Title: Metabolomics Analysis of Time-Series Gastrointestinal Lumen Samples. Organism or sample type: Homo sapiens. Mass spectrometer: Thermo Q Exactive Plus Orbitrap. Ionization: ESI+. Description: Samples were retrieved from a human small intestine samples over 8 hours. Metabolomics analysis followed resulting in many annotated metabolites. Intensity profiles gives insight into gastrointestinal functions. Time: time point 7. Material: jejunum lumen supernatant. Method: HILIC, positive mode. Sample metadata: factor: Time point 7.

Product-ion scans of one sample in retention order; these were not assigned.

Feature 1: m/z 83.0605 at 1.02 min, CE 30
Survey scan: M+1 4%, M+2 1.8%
56.0498 | 2
83.0605 | 100

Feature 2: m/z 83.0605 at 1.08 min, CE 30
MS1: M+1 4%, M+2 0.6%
56.0499 | 2
83.0605 | 100

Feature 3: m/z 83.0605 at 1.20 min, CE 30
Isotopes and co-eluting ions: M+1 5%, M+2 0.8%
56.0498 | 2
83.0605 | 100

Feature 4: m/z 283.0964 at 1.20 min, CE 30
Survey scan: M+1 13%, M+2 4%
80.6969 | 32
89.0599 | 42
143.2097 | 26
198.1439 | 100

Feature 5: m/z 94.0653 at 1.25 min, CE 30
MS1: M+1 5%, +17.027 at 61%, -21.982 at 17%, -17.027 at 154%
67.0544 | 1
94.0654 | 100

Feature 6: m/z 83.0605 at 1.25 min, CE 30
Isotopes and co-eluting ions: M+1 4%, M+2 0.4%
56.0498 | 2
83.0605 | 100

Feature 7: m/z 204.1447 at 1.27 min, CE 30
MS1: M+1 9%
51.0342 | 1
51.0373 | 1
116.1090 | 1
144.1042 | 15
204.1446 | 100

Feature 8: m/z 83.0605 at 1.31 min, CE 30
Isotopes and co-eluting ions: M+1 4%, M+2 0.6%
56.0499 | 2
83.0605 | 100

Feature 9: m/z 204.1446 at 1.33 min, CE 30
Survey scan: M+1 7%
107.9004 | 1
144.1044 | 14
155.0666 | 1
204.1446 | 100

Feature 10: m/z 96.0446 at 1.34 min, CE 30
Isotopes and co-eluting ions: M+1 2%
68.0497 | 3
96.0445 | 100

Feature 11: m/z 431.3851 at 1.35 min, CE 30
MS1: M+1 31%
53.7362 | 50
95.0855 | 100
155.4173 | 54
160.7349 | 51
163.1486 | 89
166.3139 | 54
316.4612 | 55

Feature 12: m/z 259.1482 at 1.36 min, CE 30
57.5851 | 14
59.8898 | 14
76.5685 | 15
78.7869 | 14
171.2273 | 16
195.1951 | 15
214.2984 | 16
241.2009 | 100

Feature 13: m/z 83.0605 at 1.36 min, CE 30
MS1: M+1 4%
56.0499 | 2
83.0605 | 100

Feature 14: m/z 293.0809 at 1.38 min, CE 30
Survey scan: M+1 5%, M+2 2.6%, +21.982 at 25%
56.0515 | 44
100.0830 | 47
167.0344 | 72
168.0655 | 85
195.0672 | 69
213.0338 | 100
219.2554 | 52
275.0238 | 59

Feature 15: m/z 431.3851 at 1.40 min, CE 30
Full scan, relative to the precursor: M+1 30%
81.0699 | 62
83.0856 | 56
95.0852 | 100
201.7943 | 85

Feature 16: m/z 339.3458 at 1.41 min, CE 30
57.0703 | 16
69.0702 | 18
71.0858 | 12
81.0697 | 12
83.0854 | 22
95.0862 | 9
97.0207 | 10
97.1015 | 21
149.1334 | 12
171.1602 | 10
187.2387 | 9
281.2736 | 11
304.3106 | 21
322.3189 | 36
339.3459 | 100

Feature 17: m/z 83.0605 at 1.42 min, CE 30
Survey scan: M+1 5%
56.0498 | 2
83.0605 | 100

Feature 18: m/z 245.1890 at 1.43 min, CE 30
81.0700 | 3
82.0732 | 2
83.0858 | 3
84.0891 | 2
95.0857 | 2
108.0890 | 2
122.1047 | 2
164.1518 | 10
174.1363 | 3
181.1785 | 15
182.1626 | 5
199.1889 | 5
209.1735 | 2
227.1839 | 100
228.1681 | 3

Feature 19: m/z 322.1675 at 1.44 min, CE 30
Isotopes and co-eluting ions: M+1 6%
56.5782 | 100
67.6093 | 85
139.7217 | 99
214.5589 | 91

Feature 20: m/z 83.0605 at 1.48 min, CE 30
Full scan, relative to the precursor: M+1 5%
56.0499 | 2
83.0605 | 100

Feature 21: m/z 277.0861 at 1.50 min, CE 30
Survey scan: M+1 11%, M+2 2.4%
74.1026 | 44
157.0502 | 89
162.9283 | 45
167.0346 | 100

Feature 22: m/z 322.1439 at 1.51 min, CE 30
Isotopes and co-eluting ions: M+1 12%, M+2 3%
175.1172 | 52
277.0859 | 100
306.3249 | 58

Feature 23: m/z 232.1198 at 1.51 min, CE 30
110.0603 | 12
152.0709 | 100

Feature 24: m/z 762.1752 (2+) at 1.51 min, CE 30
152.0709 | 24
169.0972 | 2
232.0280 | 93
249.0545 | 100
266.0812 | 33
383.0909 | 4
400.1176 | 8
417.1444 | 5
497.1020 | 7
514.1291 | 2

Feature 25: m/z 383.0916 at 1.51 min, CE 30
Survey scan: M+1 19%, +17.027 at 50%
110.0600 | 9
152.0709 | 100

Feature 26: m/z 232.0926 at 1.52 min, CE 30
110.0602 | 10
152.0709 | 100

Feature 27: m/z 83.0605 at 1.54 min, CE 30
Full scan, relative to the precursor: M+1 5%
56.0499 | 2
83.0605 | 100

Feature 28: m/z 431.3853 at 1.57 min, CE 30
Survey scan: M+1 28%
67.0543 | 59
72.9923 | 47
81.0698 | 100
95.0855 | 85
163.1491 | 52
163.8412 | 48
173.1331 | 49
228.1950 | 54

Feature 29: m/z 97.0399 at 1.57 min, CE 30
69.0449 | 37
97.0399 | 100

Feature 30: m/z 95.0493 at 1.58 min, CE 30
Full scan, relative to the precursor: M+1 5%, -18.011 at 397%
67.0545 | 51
95.0492 | 100

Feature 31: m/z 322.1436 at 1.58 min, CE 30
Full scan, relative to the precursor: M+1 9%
53.4746 | 90
55.6237 | 74
55.8537 | 74
76.8059 | 90
79.6302 | 80
90.6111 | 76
94.1507 | 81
96.0666 | 76
99.5125 | 84
111.2939 | 96
169.2336 | 90
196.6134 | 100
255.7485 | 88

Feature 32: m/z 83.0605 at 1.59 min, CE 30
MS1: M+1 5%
56.0499 | 2
83.0605 | 100

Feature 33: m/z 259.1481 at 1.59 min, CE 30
51.3655 | 85
60.0413 | 91
83.7466 | 100

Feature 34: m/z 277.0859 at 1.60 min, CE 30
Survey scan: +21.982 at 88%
95.0921 | 56
178.8415 | 59
197.0377 | 100
210.9606 | 74

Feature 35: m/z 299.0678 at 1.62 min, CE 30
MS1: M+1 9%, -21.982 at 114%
66.0702 | 4
110.1170 | 4
123.0570 | 4
174.0530 | 44
254.0098 | 100

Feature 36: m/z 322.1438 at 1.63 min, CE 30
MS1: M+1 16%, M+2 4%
75.0961 | 67
200.2406 | 100
225.7622 | 74
277.0849 | 95
311.3844 | 69

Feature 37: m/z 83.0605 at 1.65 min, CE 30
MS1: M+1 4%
56.0499 | 2
83.0605 | 100

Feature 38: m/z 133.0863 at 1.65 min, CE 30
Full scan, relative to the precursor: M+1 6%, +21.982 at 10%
53.3780 | 54
77.1367 | 53
89.0601 | 100
95.7479 | 57
110.2364 | 51
111.7928 | 58
115.0608 | 55

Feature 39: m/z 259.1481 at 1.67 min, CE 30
51.8397 | 100
61.0511 | 73
62.1396 | 79
118.2660 | 79
142.0171 | 80
145.5032 | 78
164.6095 | 82
171.7113 | 81

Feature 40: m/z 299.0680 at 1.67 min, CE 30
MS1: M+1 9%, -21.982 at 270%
174.0529 | 49
200.2568 | 8
205.2101 | 3
254.0099 | 100

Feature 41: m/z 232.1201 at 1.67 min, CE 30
110.0603 | 12
152.0709 | 100

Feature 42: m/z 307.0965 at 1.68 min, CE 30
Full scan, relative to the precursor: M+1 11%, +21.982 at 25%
52.0346 | 80
62.0240 | 84
102.9637 | 81
115.0486 | 91
126.0115 | 79
181.8499 | 82
188.8593 | 100

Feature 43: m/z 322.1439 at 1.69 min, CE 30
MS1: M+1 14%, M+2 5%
66.9884 | 24
74.0443 | 24
141.1396 | 24
197.1892 | 95
277.0861 | 100
304.1807 | 38

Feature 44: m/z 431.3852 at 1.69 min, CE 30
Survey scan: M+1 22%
81.0702 | 71
83.0857 | 69
95.0857 | 100
105.0703 | 47
147.1169 | 45
200.0630 | 57
200.0809 | 63
228.1960 | 69
327.8056 | 50

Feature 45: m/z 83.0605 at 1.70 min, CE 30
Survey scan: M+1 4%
56.0499 | 2
83.0605 | 100

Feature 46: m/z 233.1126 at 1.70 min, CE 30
110.0603 | 4
111.0637 | 8
152.0710 | 10
153.0744 | 100

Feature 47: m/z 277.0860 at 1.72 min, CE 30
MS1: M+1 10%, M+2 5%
56.9729 | 20
73.3473 | 20
97.5942 | 21
197.0391 | 100

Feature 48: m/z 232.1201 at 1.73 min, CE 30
110.0603 | 13
152.0710 | 100

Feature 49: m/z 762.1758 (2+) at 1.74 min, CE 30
152.0709 | 25
196.5573 | 13
232.0280 | 94
249.0545 | 100
266.0816 | 32
304.1835 | 3
383.0907 | 3
400.1197 | 3
417.1451 | 3
497.1006 | 2
557.9642 | 2
1301.1378 | 2
1472.9386 | 2
1511.9061 | 2

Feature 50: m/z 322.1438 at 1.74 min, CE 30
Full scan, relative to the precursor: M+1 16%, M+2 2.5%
78.4310 | 50
100.9302 | 50
115.3946 | 50
126.7692 | 58
199.5099 | 61
199.5274 | 56
236.6297 | 56
277.0861 | 100
279.9249 | 46

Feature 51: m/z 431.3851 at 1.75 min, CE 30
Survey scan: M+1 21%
81.0701 | 53
83.0855 | 26
95.0855 | 36
107.0852 | 26
147.0445 | 46
163.1480 | 38
199.0849 | 100
279.8901 | 26
